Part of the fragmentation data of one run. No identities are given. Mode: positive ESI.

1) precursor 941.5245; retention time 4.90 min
136.0738:34 169.1313:11 181.0947:20 197.1260:11 211.1418:10 231.1672:11 275.0991:10 292.1253:63 293.1287:10 421.1668:52 422.1697:12 441.3018:23 615.8636:9 617.2856:11 730.3677:17 730.9434:20 731.4448:17 825.9429:12 826.4459:12 882.4840:11 882.9854:11 941.5244:100

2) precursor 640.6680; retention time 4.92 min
86.0951:5 101.0709:4 119.0471:5 120.0779:6 136.0736:100 137.0773:11 147.0410:5 169.1314:8 181.0946:32 183.1457:7 197.1262:11 211.1396:4 231.1637:5 258.1074:7 261.1593:7 262.1591:5 264.1335:7 275.0995:9 292.1263:22 355.1635:4 421.1699:5 484.2423:5

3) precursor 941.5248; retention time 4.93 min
136.0737:56 169.1315:16 181.0953:34 197.1261:18 211.1418:15 231.1678:20 258.1045:15 275.0981:16 292.1258:100 293.1277:17 421.1671:81 422.1694:16 441.3027:36 615.8624:12 617.2852:16 730.3687:22 730.9435:23 731.4438:18 825.9454:13 826.4440:14 882.9849:12 941.5241:86

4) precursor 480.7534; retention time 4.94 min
70.0644:9 86.0962:10 107.0848:4 120.0779:12 126.0209:6 136.0744:18 160.1303:11 169.1276:4 181.0952:4 183.1462:11 199.1467:5 208.0596:8 227.1405:7 227.1789:8 228.1421:4 257.1819:100 258.1876:9 296.1942:4 337.2475:13 338.2586:4 462.2656:9 463.2624:9

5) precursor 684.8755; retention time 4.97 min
86.0957:16 150.0560:29 171.1472:55 199.1056:28 199.1415:100 200.1449:11 227.0998:55 245.1254:15 263.1381:26 298.2085:18 340.1828:17 342.1778:30 427.2649:13 455.2600:36 456.2640:11 472.2855:12 486.2640:11 489.2316:28 555.3240:13 583.3164:72 584.3192:26 682.3842:17

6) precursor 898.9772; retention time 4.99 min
197.1256:15 227.0997:55 230.1102:31 263.1387:18 296.1937:32 331.1572:30 340.1826:33 395.2611:24 455.2611:17 489.2316:74 490.2350:19 496.3080:17 527.2759:14 583.3174:64 584.3206:23 608.3334:14 626.3439:34 707.3997:37 708.3976:17 725.4106:100 726.4137:39 809.4100:16

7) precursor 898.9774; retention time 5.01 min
197.1257:28 199.1052:21 227.0999:69 230.1111:46 263.1382:24 296.1940:47 331.1569:39 340.1827:41 395.2591:31 397.2398:19 430.2245:18 455.2607:23 489.2314:87 490.2359:24 496.3058:21 583.3181:90 584.3220:26 626.3433:42 707.3997:41 708.4014:21 725.4108:100 726.4121:45

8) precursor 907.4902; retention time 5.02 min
197.1252:25 199.1060:16 227.1001:44 230.1110:49 263.1373:17 296.1926:43 298.1719:17 331.1580:34 340.1828:43 395.2589:35 455.2603:20 489.2325:91 490.2351:24 496.3055:21 527.2755:16 583.3159:68 584.3177:35 626.3427:39 707.3986:42 708.4036:20 725.4101:100 726.4150:37

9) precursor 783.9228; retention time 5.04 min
86.0956:15 150.0557:10 197.1256:12 199.1048:41 227.0991:100 228.1027:11 263.1385:26 296.1925:11 297.1839:10 298.1722:35 340.1821:40 342.1779:19 345.7081:12 397.2393:52 398.2425:13 455.2596:25 489.2315:65 490.2336:17 496.3062:62 497.3092:19 583.3159:59 584.3192:22

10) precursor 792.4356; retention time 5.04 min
171.1096:14 197.1254:20 199.1047:53 227.0990:100 263.1391:34 296.1928:18 298.1718:66 340.1820:49 341.2119:25 342.1773:20 369.2446:21 397.2395:89 398.2419:18 454.2960:14 455.2607:28 468.3105:14 489.2309:96 490.2342:27 496.3065:92 497.3090:29 583.3158:68 584.3182:25

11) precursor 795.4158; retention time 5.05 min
169.1315:16 197.1264:20 199.1045:52 211.1414:17 227.0989:100 263.1389:31 296.1943:18 298.1730:57 340.1823:42 341.2140:23 342.1775:26 397.2395:74 398.2436:18 454.2958:20 455.2598:39 489.2315:70 490.2343:20 496.3067:74 497.3106:21 568.3426:22 583.3163:59 584.3209:21

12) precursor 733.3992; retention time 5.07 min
86.0948:25 150.0564:17 169.1313:34 197.1258:57 199.1051:26 227.0988:100 245.1266:13 263.1378:31 296.1927:90 340.1825:34 342.1782:17 358.2072:15 367.2682:14 395.2595:34 396.2629:13 425.2597:16 455.2578:20 489.2315:52 490.2357:15 492.3123:19 583.3123:62 584.3171:21

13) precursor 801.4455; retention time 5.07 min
70.0658:10 86.0950:8 169.1304:95 183.1462:37 197.1242:17 211.1411:37 245.1269:10 310.2097:10 338.1301:65 339.1341:9 342.2344:66 343.2367:23 409.2012:60 410.2097:17 437.1973:100 438.2002:22 461.2617:8 550.2781:31 607.2993:14 681.9069:14 711.3839:9 799.4727:17

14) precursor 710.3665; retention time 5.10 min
72.0806:4 86.0961:4 136.0729:30 137.0779:4 158.1147:5 186.1105:9 199.1779:7 227.1717:5 231.1667:4 233.1240:4 257.1824:4 261.1192:4 263.1349:100 264.1373:18 285.1766:47 286.1801:7 292.1243:4 421.1660:3 426.1971:17 427.2000:4 448.2370:5 647.3283:3

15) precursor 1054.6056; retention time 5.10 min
136.0741:18 199.1776:15 227.1717:25 258.1046:14 292.1248:32 390.2318:16 405.2089:8 407.2596:9 421.1658:27 441.2998:28 518.2902:21 534.2487:14 619.3331:12 647.3304:54 648.3339:18 730.9446:9 843.4512:11 939.0249:10 939.5263:10 956.5342:12 996.0634:8 1054.6040:100

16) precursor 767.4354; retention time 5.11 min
120.0796:10 166.0839:14 199.1049:32 217.1306:11 227.0998:100 228.1018:13 245.1254:11 263.1339:14 265.1521:19 298.1721:9 326.1654:45 383.2721:10 400.2561:10 448.7812:12 449.2862:10 471.2153:13 491.2397:47 492.2487:14 635.3580:13 728.4733:18 729.4724:12 735.3607:13

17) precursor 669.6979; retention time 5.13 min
120.0788:20 150.0553:36 183.1459:33 197.1239:21 199.1050:34 211.1435:23 217.1313:21 227.0971:43 245.1247:32 263.1389:31 312.1880:18 342.1776:38 440.2444:27 455.2596:38 472.2853:21 523.2792:24 541.2917:69 555.3246:20 583.3163:90 584.3194:26 622.0211:100 623.0168:23

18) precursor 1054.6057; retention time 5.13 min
136.0741:33 181.0946:24 183.1477:25 199.1763:24 211.1396:24 227.1712:44 231.1674:20 258.1038:22 292.1269:42 390.2342:25 410.1995:19 421.1648:40 441.3008:47 518.2916:25 534.2509:26 619.3412:19 640.3578:37 647.3309:81 648.3320:30 843.4535:19 956.5381:23 1054.6050:100

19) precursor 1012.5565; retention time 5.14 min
227.0994:46 263.1382:11 312.1866:13 340.1823:34 341.1852:8 440.2461:13 455.2572:9 489.2316:100 490.2331:24 491.2317:8 523.2798:13 541.2907:44 542.2945:11 583.3154:40 584.3201:14 617.2884:10 737.4061:10 836.4799:20 837.4792:11 935.5434:93 936.5462:50 937.5483:13

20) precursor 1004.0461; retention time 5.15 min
197.1283:11 199.1059:15 227.0999:57 231.1675:11 263.1400:14 340.1821:37 342.1781:16 440.2457:12 455.2617:17 489.2328:100 490.2356:22 491.2359:11 523.2815:13 541.2887:40 583.3144:49 584.3205:19 737.4166:15 836.4764:26 837.4816:13 935.5442:92 936.5468:41 937.5521:14

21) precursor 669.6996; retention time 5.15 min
86.0951:4 120.0784:8 136.0742:9 169.1252:3 197.1255:4 199.1071:4 217.1313:7 227.1017:4 245.1281:11 263.1406:7 296.1894:4 340.1836:5 342.1798:5 472.2806:4 523.2852:6 539.9973:6 541.2888:10 583.3203:13 584.3278:5 621.9477:6 622.0237:100 623.0158:13

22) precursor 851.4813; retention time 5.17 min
86.0952:16 169.1308:77 183.1467:26 197.1259:18 211.1419:30 231.1677:58 324.2237:15 338.1306:58 339.1301:10 409.2029:46 410.2044:16 437.1976:100 438.2011:26 441.3025:39 442.3072:10 550.2801:31 607.3018:15 630.8326:10 711.3834:10 730.9443:9 731.4462:10 849.4292:12

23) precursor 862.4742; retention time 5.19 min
70.0663:12 86.0973:12 136.0746:9 169.1308:43 183.1480:12 197.1266:19 211.1428:30 231.1666:39 245.1250:11 324.2228:14 338.1301:40 409.2015:41 437.1993:73 438.1978:17 441.3027:31 510.7885:11 550.2789:33 551.2866:14 631.3334:17 633.3854:10 792.9433:11 862.4711:100

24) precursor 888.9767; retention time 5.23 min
136.0749:12 197.1254:9 199.1045:29 217.1311:16 227.0995:100 245.1254:13 263.1358:16 265.1510:18 266.1557:9 298.1731:19 326.1672:60 327.1720:12 471.2188:17 491.2437:89 492.2456:19 521.7964:10 570.2815:9 735.3627:27 736.3690:11 757.4147:10 806.3973:18 807.3986:10

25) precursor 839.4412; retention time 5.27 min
169.1319:41 197.1274:15 226.1538:12 227.0980:40 263.1376:13 310.1369:27 342.1800:15 381.2076:37 409.2027:91 410.2031:18 455.2612:24 480.2773:24 489.2293:37 490.2285:12 508.2702:100 509.2724:27 583.3167:58 584.3204:24 607.3367:38 608.3414:12 809.4080:13 810.4176:13

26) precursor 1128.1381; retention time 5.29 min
233.1619:20 258.1053:9 261.1564:53 262.1597:10 292.1250:13 374.2393:47 405.2079:14 421.1664:17 441.3023:31 509.3062:10 534.2493:10 537.3015:15 665.3569:19 666.3567:9 794.3981:48 795.4006:20 1012.5599:8 1013.0625:10 1069.6027:10 1094.6586:11 1103.6001:10 1128.1410:100

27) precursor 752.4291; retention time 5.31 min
70.0652:15 86.0955:35 120.0788:32 136.0731:31 169.1312:14 183.1474:22 211.1408:16 231.1672:62 232.1718:10 233.1626:65 234.1658:10 245.1246:20 249.1559:14 258.1040:14 261.1563:100 262.1576:17 292.1249:23 374.2374:54 405.2075:15 421.1656:14 509.3032:11 711.3831:17

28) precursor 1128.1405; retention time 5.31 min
211.1413:12 233.1607:24 258.1052:11 261.1557:79 262.1599:11 292.1255:20 374.2382:62 405.2069:16 421.1670:21 441.3017:42 442.3046:11 509.3018:11 534.2510:12 537.2993:16 665.3572:21 681.3142:12 766.4074:11 794.3979:50 795.4018:24 1013.0607:13 1094.6637:13 1128.1388:100

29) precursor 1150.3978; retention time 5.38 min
183.1461:28 197.1263:37 226.1168:48 312.1657:30 340.1580:100 395.2621:35 453.2379:49 471.3239:58 541.2942:60 566.3239:36 567.3243:31 583.3168:38 613.3308:39 840.4683:67 840.9714:98 841.4729:73 841.9749:35 926.4832:28 926.9918:39 927.4909:34 935.5436:28 988.5289:29

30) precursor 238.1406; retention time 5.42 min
91.0544:2 108.0806:4 109.0635:9 119.0819:2 136.1099:23 137.0975:5 148.0732:18 149.0799:2 150.1246:6 162.0883:3 178.1201:100 179.1236:9 238.1405:8

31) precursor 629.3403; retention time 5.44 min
136.0737:10 217.1270:4 229.1505:5 245.1210:9 263.1355:19 264.1365:4 358.2086:9 464.2726:14 538.2443:100 539.2500:34 540.2457:8 556.2529:36 557.2535:8

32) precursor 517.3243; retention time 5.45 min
121.0999:2 126.0197:9 147.1124:3 147.9993:6 161.1300:3 208.0611:5 215.1761:3 229.1534:4 229.1908:3 243.2095:3 302.1453:3 321.2553:7 339.2652:18 340.2693:5 342.1694:2 356.1803:3 382.1949:3 464.2773:100 465.2810:37 466.2812:6 482.2885:3 486.2592:7

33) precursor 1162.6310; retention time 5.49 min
197.1257:13 226.1164:24 227.0993:33 244.1279:16 245.1280:14 296.1933:16 340.1545:21 342.1776:21 395.2616:12 425.2462:13 440.2481:16 455.2605:38 541.2908:36 583.3187:86 584.3192:30 698.3769:100 699.3802:36 869.9539:17 875.4568:26 935.5436:21 977.5616:17 1093.6400:14

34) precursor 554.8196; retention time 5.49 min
70.0654:12 120.0789:9 136.0743:23 183.1474:33 211.1418:20 212.1435:7 217.1293:15 227.1754:12 245.1257:22 263.1350:100 264.1407:12 265.1467:5 285.1933:8 324.2214:39 325.2292:10 358.2021:24 409.3174:8 437.3004:11 443.2940:8 471.2874:11 472.2953:7 536.3739:9

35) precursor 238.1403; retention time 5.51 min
93.0668:3 109.0632:9 119.0832:5 121.0871:2 122.0893:2 135.1070:2 136.1102:32 137.0950:5 137.1137:3 148.0726:14 149.0775:3 150.1266:5 162.0873:2 178.1202:100 179.1248:7 238.1405:14

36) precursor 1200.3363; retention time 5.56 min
169.1310:14 197.1260:14 211.1442:14 226.1121:29 227.1003:22 231.1663:17 244.1266:14 251.1468:17 296.1966:21 298.1745:18 340.1585:26 342.1747:15 453.2426:18 455.2585:29 541.2913:15 583.3163:82 584.3271:26 698.3812:100 699.3821:30 935.5494:25 988.5365:21 1092.6359:15

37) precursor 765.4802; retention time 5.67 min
86.0965:5 120.0774:13 227.1732:7 233.1622:59 234.1669:10 245.1825:14 261.1567:100 262.1581:16 329.2187:4 374.2379:67 375.2431:18 392.2460:7 408.2231:13 476.2874:4 487.3236:5 493.3101:12 521.3034:27 522.3091:6 606.3871:7 607.3971:4 634.3918:12 765.4789:7

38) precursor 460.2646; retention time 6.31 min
107.0837:14 111.0439:2 119.0842:100 120.0868:10 129.0522:3 133.0656:2 135.0789:51 136.0823:5 147.0624:6 281.1370:4 415.2086:5

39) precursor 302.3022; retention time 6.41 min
88.0719:5 106.0875:9 258.2733:4 284.2919:22 285.2942:4 302.3003:100

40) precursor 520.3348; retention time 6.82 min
86.0958:5 104.1060:18 105.1094:3 124.9988:6 184.0711:100 185.0746:6 258.1052:4 337.2691:3 502.3271:4 520.3318:20

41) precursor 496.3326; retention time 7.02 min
86.0944:5 104.1055:26 124.9982:10 184.0715:100 185.0760:8 313.2750:9 478.3210:8 496.3356:23

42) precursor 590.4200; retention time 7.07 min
89.0587:41 127.1476:8 131.0624:6 133.0837:100 134.0860:16 177.1108:51 178.1151:7 221.1352:5 247.2038:10 273.2134:9 317.2426:5

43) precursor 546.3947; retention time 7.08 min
89.0598:35 107.0670:5 127.1427:6 133.0840:100 134.0880:16 146.9812:7 147.0781:10 177.1088:37 209.1158:9 221.1367:7 253.1412:7 273.2173:6 339.2872:9

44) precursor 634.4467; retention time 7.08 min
89.0600:32 121.0628:6 131.0684:8 133.0845:100 134.0911:5 147.0777:8 149.0912:5 175.0952:9 177.1115:39 209.1123:5 221.1366:12 247.1994:4 253.1411:5 265.1620:6 273.2211:10 290.2505:3 335.2528:5 379.2803:4 617.4142:4 618.4268:5 634.4489:4

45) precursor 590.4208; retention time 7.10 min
89.0598:48 127.1482:4 133.0844:100 134.0878:5 147.0770:6 149.0994:5 175.0896:7 177.1111:45 178.1159:5 193.1182:4 209.1159:17 211.1324:4 221.1382:7 247.2049:6 248.2059:4 253.1350:4 273.2191:9 289.2489:4 335.2521:5 379.2829:5

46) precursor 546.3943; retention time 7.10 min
87.0430:6 89.0585:55 121.0589:4 131.0695:6 133.0844:100 147.0795:18 149.0946:5 163.1078:5 177.1103:36 178.1196:4 209.1105:14 221.1381:7 273.2220:9 335.2573:6 339.2879:5 379.2795:5

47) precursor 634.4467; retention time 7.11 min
85.1010:3 87.0455:3 89.0593:40 90.0677:3 131.0669:6 133.0847:100 134.0874:8 147.0779:9 149.0972:4 165.0903:4 175.0952:7 177.1095:42 178.1154:5 209.1153:17 221.1345:8 247.2060:6 273.2194:9 317.2443:3 335.2508:5 379.2810:6 553.2961:3 634.4426:4

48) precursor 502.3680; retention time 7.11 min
89.0605:39 133.0839:100 134.0896:11 147.0805:20 149.0996:10 177.1090:30 209.1163:30 247.2027:12 253.1423:12 273.2216:9

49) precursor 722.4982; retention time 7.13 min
87.0449:12 89.0595:57 133.0844:100 165.0896:12 175.0970:10 177.1089:43 209.1143:24 219.1201:10 221.1361:15 247.1980:10 273.2175:15 379.2856:10 722.4982:23

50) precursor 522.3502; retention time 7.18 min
86.0941:3 104.1059:21 124.9961:4 184.0718:100 185.0738:4 258.1045:3 339.2865:4 504.3461:4 522.3524:28

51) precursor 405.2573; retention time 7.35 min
283.2593:19 284.2672:4 293.1375:3 405.2574:100

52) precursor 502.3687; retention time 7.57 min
89.0591:34 121.0633:67 122.0668:8 133.0847:65 134.0865:10 147.0789:25 165.0884:57 177.1113:23 209.1154:21 247.2041:100 248.2100:20 271.1485:7 291.2300:72 292.2304:20 315.1787:9 335.2542:7 359.2022:74 360.2060:15 361.2055:7 381.1857:6 485.3435:27 486.3494:8

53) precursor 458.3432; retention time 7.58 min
85.1028:6 89.0590:29 121.0637:100 122.0673:6 133.0835:31 147.0789:22 163.1092:6 165.0890:68 166.0922:8 177.1100:9 209.1152:18 227.1261:10 247.2034:84 248.2067:20 271.1507:7 291.2289:53 292.2330:8 315.1769:80 316.1811:15 337.1558:8 391.2026:6 441.3158:10

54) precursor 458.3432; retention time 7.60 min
89.0587:27 93.0707:8 121.0631:100 133.0839:47 147.0794:15 149.0939:8 163.1118:13 165.0891:70 166.0927:7 177.1113:12 209.1150:24 210.1171:8 227.1247:10 247.2027:78 248.2066:14 271.1523:12 291.2283:47 292.2332:11 315.1758:86 316.1803:16 337.1612:7 441.3146:8

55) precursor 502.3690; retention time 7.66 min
85.1004:9 89.0589:31 121.0634:59 122.0667:7 133.0843:57 147.0789:20 149.0936:8 165.0893:55 166.0931:7 177.1108:19 209.1148:21 247.2030:100 248.2063:22 271.1505:7 291.2287:82 292.2329:21 315.1771:6 335.2546:6 359.2031:49 360.2070:10 421.2145:10 485.3432:18

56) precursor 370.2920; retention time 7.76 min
89.0579:6 93.0696:8 121.0637:100 122.0669:5 133.0780:7 147.0805:8 165.0873:43 227.1269:29

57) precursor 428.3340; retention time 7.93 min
89.0587:18 121.0625:100 133.0810:13 165.0905:49 261.2146:37 271.1516:75 272.1559:16 293.1269:29

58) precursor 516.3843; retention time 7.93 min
85.1002:10 89.0588:26 93.0690:7 121.0630:51 122.0672:11 133.0837:66 147.0775:24 149.0961:9 165.0905:42 177.1130:16 209.1153:32 261.2185:100 262.2207:22 271.1533:11 305.2437:54 306.2513:16 315.1816:8 359.2005:60 360.2050:20 499.3653:14 500.3713:7

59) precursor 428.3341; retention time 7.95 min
89.0571:13 93.0707:15 121.0626:100 133.0813:19 165.0886:45 261.2167:40 271.1492:64 293.1365:18 305.2439:12

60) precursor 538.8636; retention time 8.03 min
80.0539:19 89.0592:48 102.0669:18 133.0833:100 144.0739:30 166.0879:25 177.1110:51 221.1357:25 333.1851:16 377.2141:19 516.3223:18

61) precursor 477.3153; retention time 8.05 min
133.0801:2 156.0740:2 186.0846:2 337.1602:2 475.3016:16 475.7986:3 477.3149:100

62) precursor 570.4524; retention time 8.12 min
89.0590:50 133.0842:100 177.1102:28 178.1181:4 221.1310:7 239.1481:4 265.1693:4 283.1714:10 327.2007:10 371.2231:61 372.2282:9 570.4566:4

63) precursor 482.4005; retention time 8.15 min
89.0592:49 133.0849:100 177.1097:31 283.1703:62

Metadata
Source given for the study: food fermentation metagenome
Mass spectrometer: maXis
Preparation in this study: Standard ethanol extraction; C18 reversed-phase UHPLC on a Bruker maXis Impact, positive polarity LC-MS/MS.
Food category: Cheese_goat_semi_hard_or_soft
Extract: ethanol
Material: natural cheese
Method: C18 RP-UHPLC, positive, maXis Impact
Dataset: GFOP - Food - Plate7 cheese
